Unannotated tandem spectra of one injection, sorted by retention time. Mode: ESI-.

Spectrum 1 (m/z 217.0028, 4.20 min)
mass/charge | rel_int
----- | -----
59.0124 | 100
132.9807 | 5
174.9915 | 49
217.0027 | 15

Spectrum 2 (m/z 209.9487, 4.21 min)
mass/charge | rel_int
----- | -----
61.9869 | 100
209.9485 | 41

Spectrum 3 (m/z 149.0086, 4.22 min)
mass/charge | rel_int
----- | -----
65.0131 | 11
65.9973 | 5
77.0736 | 4
86.0480 | 4
92.9996 | 6
139.8601 | 5
149.0086 | 100

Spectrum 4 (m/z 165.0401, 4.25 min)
mass/charge | rel_int
----- | -----
74.9893 | 4
93.0001 | 7
149.0085 | 100
165.0400 | 15

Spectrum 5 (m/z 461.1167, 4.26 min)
mass/charge | rel_int
----- | -----
89.0414 | 80
281.0163 | 30
282.9952 | 6
299.0253 | 5
339.0040 | 14
355.0356 | 6
371.0663 | 100
445.0855 | 7

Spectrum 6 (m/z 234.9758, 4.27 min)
mass/charge | rel_int
----- | -----
59.0124 | 100

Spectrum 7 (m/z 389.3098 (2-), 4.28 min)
mass/charge | rel_int
----- | -----
51.3826 | 8
56.9127 | 8
59.0124 | 100
71.7428 | 9
76.2660 | 11
79.5985 | 10
81.7739 | 8
85.6024 | 9
106.4984 | 10
299.0263 | 17

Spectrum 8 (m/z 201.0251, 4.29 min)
mass/charge | rel_int
----- | -----
59.0124 | 100
157.0348 | 5
159.0140 | 6
201.0248 | 13

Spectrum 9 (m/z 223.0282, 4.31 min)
mass/charge | rel_int
----- | -----
59.0124 | 2
61.9868 | 2
74.9893 | 4
88.8664 | 1
92.9999 | 5
104.1229 | 1
141.0158 | 1
149.0086 | 4
206.9969 | 2
223.0280 | 100

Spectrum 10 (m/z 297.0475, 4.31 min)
mass/charge | rel_int
----- | -----
149.0084 | 55
264.9844 | 41
297.0484 | 100

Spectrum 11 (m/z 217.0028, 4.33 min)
mass/charge | rel_int
----- | -----
59.0124 | 100
174.9916 | 41
217.0026 | 16

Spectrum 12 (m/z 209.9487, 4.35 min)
mass/charge | rel_int
----- | -----
61.9869 | 100
209.9487 | 35

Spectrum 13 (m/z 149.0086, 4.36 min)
mass/charge | rel_int
----- | -----
57.0731 | 3
65.9976 | 4
91.0231 | 6
91.0287 | 7
92.9999 | 10
128.9510 | 5
149.0086 | 100

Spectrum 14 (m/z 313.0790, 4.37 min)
mass/charge | rel_int
----- | -----
74.9893 | 11
91.0207 | 100
93.0002 | 14
223.0265 | 5

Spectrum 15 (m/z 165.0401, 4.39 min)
mass/charge | rel_int
----- | -----
74.9892 | 5
91.0204 | 5
92.9999 | 6
149.0085 | 100
165.0398 | 16

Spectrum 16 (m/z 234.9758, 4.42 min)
mass/charge | rel_int
----- | -----
59.0124 | 100
148.9385 | 5
207.9520 | 8

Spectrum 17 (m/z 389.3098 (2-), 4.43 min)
mass/charge | rel_int
----- | -----
59.0124 | 100
71.4987 | 8
74.6696 | 7
87.4221 | 7
96.0349 | 9
116.9621 | 9
141.3506 | 8
143.8257 | 8
192.2551 | 8
192.3212 | 9
208.9767 | 11
258.3097 | 9
282.9946 | 11
299.0272 | 24

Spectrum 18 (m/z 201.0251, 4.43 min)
mass/charge | rel_int
----- | -----
59.0124 | 100
157.0347 | 5
159.0137 | 6
201.0249 | 13

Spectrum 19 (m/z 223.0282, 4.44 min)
mass/charge | rel_int
----- | -----
59.0124 | 3
60.9457 | 1
61.9868 | 2
74.9893 | 4
93.0000 | 4
149.0089 | 3
206.9967 | 3
223.0281 | 100

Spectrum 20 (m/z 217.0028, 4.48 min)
mass/charge | rel_int
----- | -----
59.0124 | 100
174.9916 | 41
217.0024 | 18

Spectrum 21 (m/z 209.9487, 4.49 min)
mass/charge | rel_int
----- | -----
61.9869 | 100
209.9485 | 38

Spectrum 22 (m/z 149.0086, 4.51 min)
mass/charge | rel_int
----- | -----
65.0129 | 8
65.9971 | 5
92.9998 | 7
104.8901 | 5
109.1081 | 5
125.1529 | 4
147.1951 | 5
149.0085 | 100

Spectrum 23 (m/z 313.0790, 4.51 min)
mass/charge | rel_int
----- | -----
74.9893 | 12
91.0207 | 100
93.0001 | 9

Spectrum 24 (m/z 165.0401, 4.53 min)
mass/charge | rel_int
----- | -----
74.9893 | 6
91.0208 | 5
92.9999 | 6
149.0085 | 100
165.0401 | 16

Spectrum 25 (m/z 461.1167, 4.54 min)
mass/charge | rel_int
----- | -----
89.0414 | 82
281.0155 | 21
282.9957 | 8
339.0045 | 13
355.0354 | 7
371.0659 | 100
445.0840 | 8

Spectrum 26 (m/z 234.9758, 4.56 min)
mass/charge | rel_int
----- | -----
59.0124 | 100

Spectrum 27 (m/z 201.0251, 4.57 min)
mass/charge | rel_int
----- | -----
59.0124 | 100
157.0347 | 6
159.0141 | 6
201.0247 | 11

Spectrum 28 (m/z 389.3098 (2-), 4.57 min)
mass/charge | rel_int
----- | -----
59.0124 | 100
79.1670 | 10
83.6699 | 8
85.0490 | 7
187.7563 | 10
200.1341 | 9
226.9387 | 9
246.1134 | 11
299.0255 | 22
310.8702 | 9

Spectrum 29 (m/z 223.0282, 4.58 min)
mass/charge | rel_int
----- | -----
59.0123 | 2
61.9869 | 2
74.9893 | 4
92.9946 | 1
92.9997 | 3
141.0159 | 1
149.0086 | 3
206.9967 | 2
223.0280 | 100

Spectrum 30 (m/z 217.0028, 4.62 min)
mass/charge | rel_int
----- | -----
59.0124 | 100
174.9916 | 42
217.0026 | 17

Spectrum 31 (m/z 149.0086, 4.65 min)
mass/charge | rel_int
----- | -----
65.9970 | 11
68.0540 | 6
92.9998 | 7
142.1794 | 7
142.9805 | 7
149.0086 | 100

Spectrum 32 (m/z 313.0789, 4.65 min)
mass/charge | rel_int
----- | -----
74.9893 | 11
91.0207 | 100
93.0000 | 14

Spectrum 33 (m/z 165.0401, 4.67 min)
mass/charge | rel_int
----- | -----
74.9893 | 6
91.0207 | 4
93.0000 | 6
149.0085 | 100
165.0400 | 16

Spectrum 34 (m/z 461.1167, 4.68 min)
mass/charge | rel_int
----- | -----
89.0414 | 84
281.0164 | 24
282.9949 | 7
339.0032 | 17
355.0345 | 5
371.0661 | 100
445.0854 | 9

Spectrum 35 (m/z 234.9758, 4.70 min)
mass/charge | rel_int
----- | -----
59.0124 | 100
207.9524 | 4

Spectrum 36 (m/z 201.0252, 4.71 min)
mass/charge | rel_int
----- | -----
59.0124 | 100
157.0346 | 5
159.0140 | 6
201.0249 | 14

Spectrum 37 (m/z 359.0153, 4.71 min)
mass/charge | rel_int
----- | -----
58.0500 | 10
59.0124 | 66
174.9911 | 23
201.0251 | 28
204.0909 | 9
217.0028 | 100
337.7086 | 10

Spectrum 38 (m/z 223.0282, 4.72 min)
mass/charge | rel_int
----- | -----
59.0124 | 3
61.9867 | 1
74.9893 | 3
78.9032 | 1
93.0000 | 4
117.8981 | 1
141.0161 | 1
149.0084 | 3
180.9654 | 1
206.9965 | 2
223.0280 | 100

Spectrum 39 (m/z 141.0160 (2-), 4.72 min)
mass/charge | rel_int
----- | -----
59.0124 | 100

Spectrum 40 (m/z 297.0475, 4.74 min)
mass/charge | rel_int
----- | -----
54.8911 | 14
55.0668 | 12
91.0062 | 14
149.0087 | 75
264.9850 | 30
297.0474 | 100

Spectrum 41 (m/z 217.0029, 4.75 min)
mass/charge | rel_int
----- | -----
59.0124 | 100
174.9914 | 45
217.0027 | 11

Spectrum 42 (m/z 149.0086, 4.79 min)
mass/charge | rel_int
----- | -----
67.9338 | 3
74.9893 | 9
93.0001 | 9
149.0085 | 100

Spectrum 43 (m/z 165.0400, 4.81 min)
mass/charge | rel_int
----- | -----
74.9893 | 6
93.0000 | 6
149.0085 | 100
165.0400 | 18

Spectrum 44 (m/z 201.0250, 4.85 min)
mass/charge | rel_int
----- | -----
59.0124 | 100
99.9246 | 5
157.0345 | 5
158.8922 | 7
201.0249 | 12

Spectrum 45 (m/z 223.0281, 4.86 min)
mass/charge | rel_int
----- | -----
59.0123 | 1
74.9893 | 4
93.0000 | 4
149.0083 | 3
206.9964 | 3
223.0280 | 100

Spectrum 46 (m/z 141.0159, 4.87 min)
mass/charge | rel_int
----- | -----
59.0124 | 100

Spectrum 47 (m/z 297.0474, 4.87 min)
mass/charge | rel_int
----- | -----
57.0714 | 13
149.0084 | 40
157.0356 | 17
242.8510 | 17
264.9854 | 33
297.0485 | 100

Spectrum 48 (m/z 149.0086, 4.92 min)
mass/charge | rel_int
----- | -----
53.0618 | 5
65.0129 | 5
66.8998 | 5
92.9998 | 7
149.0086 | 100

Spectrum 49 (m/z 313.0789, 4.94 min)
mass/charge | rel_int
----- | -----
74.9893 | 16
91.0207 | 100
93.0000 | 16
223.0281 | 6

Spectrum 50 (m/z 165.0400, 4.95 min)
mass/charge | rel_int
----- | -----
74.9893 | 5
91.0206 | 4
92.9999 | 6
149.0085 | 100
165.0399 | 15

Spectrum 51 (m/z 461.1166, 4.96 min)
mass/charge | rel_int
----- | -----
89.0414 | 83
223.0276 | 4
281.0162 | 28
282.9954 | 8
339.0047 | 16
355.0344 | 9
371.0658 | 100
445.0828 | 10

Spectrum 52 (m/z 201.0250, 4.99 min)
mass/charge | rel_int
----- | -----
59.0124 | 100
157.0347 | 7
158.8922 | 7
159.0138 | 5
201.0247 | 14

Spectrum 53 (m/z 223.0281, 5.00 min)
mass/charge | rel_int
----- | -----
73.1008 | 1
74.9894 | 4
89.0157 | 1
93.0000 | 4
149.0086 | 3
206.9959 | 2
223.0279 | 100

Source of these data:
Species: Homo sapiens
Acquired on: Thermo Scientific Q Exactive Orbitrap
Sample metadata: time: run-in end (before transplantation); material: cerebrospinal fluid; treatment: intracerebroventricular transplantation of allogeneic neural stem cells; clinical group: secondary progressive multiple sclerosis; method: lipidomics negative mode; time group: REND
Title: Intracerebroventricular Transplantation of Foetal Allogeneic Neural Stem Cells in Patients with Secondary Progressive Multiple Sclerosis (hNSC-SPMS): a phase I dose-escalation clinical trial - Metabolomics Analysis of Human CSF
